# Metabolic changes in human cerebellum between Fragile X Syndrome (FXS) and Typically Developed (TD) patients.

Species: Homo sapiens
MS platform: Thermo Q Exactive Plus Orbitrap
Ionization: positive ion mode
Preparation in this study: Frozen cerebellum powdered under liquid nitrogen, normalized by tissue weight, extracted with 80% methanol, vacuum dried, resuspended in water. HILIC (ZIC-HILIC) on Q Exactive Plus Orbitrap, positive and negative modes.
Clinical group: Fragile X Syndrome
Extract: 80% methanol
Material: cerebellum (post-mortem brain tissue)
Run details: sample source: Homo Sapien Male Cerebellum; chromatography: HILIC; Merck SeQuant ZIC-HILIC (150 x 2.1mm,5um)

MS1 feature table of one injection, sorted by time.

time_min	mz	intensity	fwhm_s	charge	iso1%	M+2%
0.10	255.111	3.1e4	25	-	-	-
0.15	342.300	1.9e4	10	-	-	-
0.15	823.756	1.5e4	12	-	-	-
0.18	257.127	2.8e4	19	-	-	-
0.20	124.076	2.1e4	16	-	-	-
0.20	464.373	1.8e4	7	-	-	-
0.20	129.066	1.8e4	7	-	-	-
0.20	173.129	1.7e4	13	-	-	-
0.22	200.013	1.8e4	6	-	-	-
0.22	408.368	1.8e4	19	-	-	-
0.25	128.118	2.1e4	13	-	-	-
0.25	369.384	1.6e4	10	-	-	-
0.27	134.063	2.1e4	31	-	-	-
0.30	137.046	2.3e4	12	-	-	-
0.32	382.041	6.7e4	15	-	-	-
0.32	112.018	2.8e4	56	-	-	-
0.32	377.229	2.4e4	15	-	-	-
0.32	308.279	2.3e4	15	-	-	-
0.32	240.171	2.0e4	13	-	-	-
0.32	131.082	2.0e4	13	-	-	-
0.35	600.468	2.0e4	10	-	-	-
0.35	134.080	1.9e4	16	-	-	-
0.35	166.086	1.8e4	19	-	-	-
0.37	233.915	3.7e4	28	-	-	-
0.37	193.122	1.8e4	20	-	-	-
0.37	639.611	1.6e4	13	-	-	-
0.40	272.138	2.8e4	56	-	-	-
0.40	216.123	2.1e4	16	-	-	-
0.40	126.066	1.9e4	20	-	-	-
0.40	87.045	1.6e4	12	-	-	-
0.42	533.387	1.9e4	18	-	-	-
0.42	74.104	1.5e4	15	-	-	-
0.44	936.893	2.1e4	16	-	-	-
0.44	341.397	2.0e4	23	-	-	-
0.44	156.077	1.9e4	40	-	-	-
0.44	97.040	1.6e4	13	-	-	-
0.44	157.994	1.5e4	12	-	-	-
0.47	151.087	2.7e4	23	-	-	-
0.47	640.586	2.7e4	79	-	-	-
0.47	300.202	2.5e4	31	-	-	-
0.47	121.040	2.1e4	22	-	-	-
0.47	83.050	1.9e4	12	-	-	-
0.47	839.787	1.9e4	20	-	-	-
0.47	150.091	1.8e4	40	-	-	-
0.47	758.220	1.8e4	13	-	-	-
0.47	242.175	1.8e4	20	-	-	-
0.47	565.566	1.7e4	13	-	-	-
0.47	182.118	1.4e4	6	-	-	-
0.49	227.175	2.4e4	10	-	-	-
0.49	753.517	2.2e4	22	-	-	-
0.49	225.123	2.0e4	12	-	-	-
0.52	466.410	1.9e4	57	-	-	-
0.52	200.165	1.9e4	25	-	-	-
0.52	72.082	1.6e4	9	-	-	-
0.52	199.185	1.5e4	19	-	-	-
0.54	212.106	4.6e4	23	-	-	-
0.54	240.142	2.2e4	70	-	-	-
0.57	183.186	1.2e5	10	-	-	-
0.57	389.177	5.2e4	18	-	-	-
0.57	113.112	3.5e4	18	-	-	-
0.57	231.134	2.2e4	13	-	-	-
0.57	127.073	2.0e4	7	-	-	-
0.57	372.347	2.0e4	18	-	-	-
0.57	522.597	1.9e4	12	-	-	-
0.57	176.143	1.8e4	12	-	-	-
0.57	162.907	1.6e4	13	-	-	-
0.57	118.069	1.6e4	13	-	-	-
0.57	156.175	1.4e4	7	-	-	-
0.59	212.091	1.3e5	10	-	-	-
0.59	187.108	2.1e4	10	-	-	-
0.59	147.065	2.0e4	50	-	-	-
0.59	194.154	1.9e4	38	-	-	-
0.59	114.055	1.8e4	9	-	-	-
0.59	401.247	1.8e4	23	-	-	-
0.59	129.066	1.6e4	16	-	-	-
0.59	338.341	1.6e4	12	-	-	-
0.59	138.091	1.5e4	13	-	-	-
0.62	610.576	2.3e4	20	-	-	-
0.62	256.263	2.2e4	25	-	-	-
0.62	167.107	2.1e4	25	-	-	-
0.62	342.300	1.7e4	15	-	-	-
0.64	130.154	5.9e4	34	-	-	-
0.64	283.098	3.9e4	16	-	-	-
0.64	155.047	2.3e4	9	-	-	-
0.64	227.175	2.1e4	31	-	-	-
0.64	418.380	2.1e4	26	-	-	-
0.64	120.066	2.0e4	32	-	-	-
0.64	258.243	2.0e4	28	-	-	-
0.64	600.467	1.9e4	15	-	-	-
0.64	260.149	1.5e4	16	-	-	-
0.66	382.041	7.3e4	13	-	-	-
0.66	290.269	2.4e4	85	-	-	-
0.66	328.296	2.3e4	66	-	-	-
0.66	164.067	2.2e4	15	-	-	-
0.66	377.229	2.2e4	10	-	-	-
0.66	152.071	2.0e4	72	-	-	-
0.66	357.147	1.8e4	35	-	-	-
0.66	155.107	1.4e4	15	-	-	-
0.69	610.184	2.4e4	35	-	-	-
0.71	157.984	2.8e4	37	-	-	-
0.71	71.050	2.0e4	10	-	-	-
0.71	100.040	2.0e4	15	-	-	-
0.74	853.803	2.6e4	15	-	-	-
0.74	171.157	2.3e4	22	-	-	-
0.74	533.386	2.1e4	7	-	-	-
0.74	181.060	1.7e4	19	-	-	-
0.76	131.156	3.0e4	38	-	-	-
0.76	100.051	2.5e4	42	-	-	-
0.76	156.102	2.5e4	56	-	-	-
0.76	936.893	2.1e4	9	-	-	-
0.76	408.368	1.9e4	22	-	-	-
0.76	138.017	1.7e4	10	-	-	-
0.79	180.159	2.2e4	40	-	-	-
0.79	422.384	2.1e4	19	-	-	-
0.81	153.102	2.3e4	59	-	-	-
0.81	165.102	2.2e4	41	-	-	-
0.81	153.091	2.0e4	12	-	-	-
0.81	286.274	2.0e4	10	-	-	-
0.81	380.223	1.8e4	15	-	-	-
0.81	116.144	1.5e4	13	-	-	-
0.81	180.138	1.5e4	19	-	-	-
0.83	70.066	1.6e5	35	-	-	-
0.83	144.102	1.9e4	16	-	-	-
0.83	294.227	1.6e4	10	-	-	-
0.86	229.235	2.2e4	9	-	-	-
0.86	168.102	2.0e4	13	-	-	-
0.86	155.047	1.9e4	13	-	-	-
0.86	209.154	1.6e4	25	-	-	-
0.88	256.263	2.2e4	15	-	-	-
0.88	437.345	2.1e4	9	-	-	-
0.88	319.055	1.9e4	16	-	-	-
0.88	878.815	1.8e4	23	-	-	-
0.88	134.081	1.7e4	26	-	-	-
0.88	639.611	1.7e4	40	-	-	-
0.91	159.169	2.0e4	19	-	-	-
0.91	188.107	1.7e4	15	-	-	-
0.93	133.064	2.4e4	18	-	-	-
0.93	82.066	2.2e4	48	-	-	-
0.93	78.956	2.2e4	16	-	-	-
0.93	684.202	2.0e4	15	-	-	-
0.93	212.165	1.8e4	28	-	-	-
0.93	83.050	1.4e4	20	-	-	-
0.96	219.174	2.5e4	12	-	-	-
0.96	124.076	2.1e4	51	-	-	-
0.96	107.050	2.0e4	22	-	-	-
0.96	174.112	1.7e4	16	-	-	-
0.98	127.073	2.6e4	59	-	-	-
0.98	176.143	2.2e4	13	-	-	-
0.98	182.118	1.5e4	22	-	-	-
1.01	166.086	2.3e4	38	-	-	-
1.01	186.149	2.2e4	73	-	-	-
1.01	669.621	1.9e4	67	-	-	-
1.01	246.134	1.7e4	12	-	-	-
1.01	158.992	1.6e4	19	-	-	-
1.01	236.073	1.3e4	9	-	-	-
1.03	797.740	2.3e4	13	-	-	-
1.03	198.113	2.0e4	13	-	-	-
1.03	216.123	2.0e4	13	-	-	-
1.03	532.410	1.9e4	12	-	-	-
1.03	137.046	1.8e4	13	-	-	-
1.03	372.347	1.5e4	23	-	-	-
1.05	200.128	2.2e4	44	-	-	-
1.05	881.834	2.1e4	26	-	-	-
1.05	280.097	2.0e4	10	-	-	-
1.05	173.165	1.9e4	44	-	-	-
1.05	438.378	1.8e4	12	-	-	-
1.05	258.170	1.8e4	35	-	-	-
1.05	444.332	1.8e4	9	-	-	-
1.05	162.076	1.5e4	10	-	-	-
1.08	105.111	2.5e4	35	-	-	-
1.08	433.254	2.4e4	32	-	-	-
1.08	206.083	2.3e4	54	-	-	-
1.08	216.158	2.1e4	12	-	-	-
1.08	150.091	2.1e4	29	-	-	-
1.08	242.284	2.0e4	26	-	-	-
1.08	308.279	2.0e4	29	-	-	-
1.08	188.092	1.6e4	15	-	-	-
1.10	206.025	3.7e4	31	-	-	-
1.10	138.091	2.0e4	20	-	-	-
1.10	839.788	2.0e4	22	-	-	-
1.10	372.256	2.0e4	28	-	-	-
1.10	157.994	1.9e4	22	-	-	-
1.10	278.211	1.8e4	31	-	-	-
1.13	392.287	2.6e4	81	-	-	-
1.13	160.984	2.2e4	98	-	-	-
1.13	229.236	2.2e4	9	-	-	-
1.13	170.154	1.8e4	18	-	-	-
1.15	198.185	1.9e4	13	-	-	-
1.15	75.056	1.8e4	51	-	-	-
1.18	256.175	2.2e4	26	-	-	-
1.18	171.110	2.1e4	47	-	-	-
1.18	853.803	2.0e4	15	-	-	-
1.18	753.518	1.9e4	18	-	-	-
1.18	482.405	1.9e4	13	-	-	-
1.20	212.105	5.1e4	53	-	-	-
1.20	610.576	2.5e4	44	-	-	-
1.20	126.991	2.4e4	48	-	-	-
1.20	212.164	2.1e4	12	-	-	-
1.20	126.103	1.8e4	7	-	-	-
1.20	195.113	1.8e4	12	-	-	-
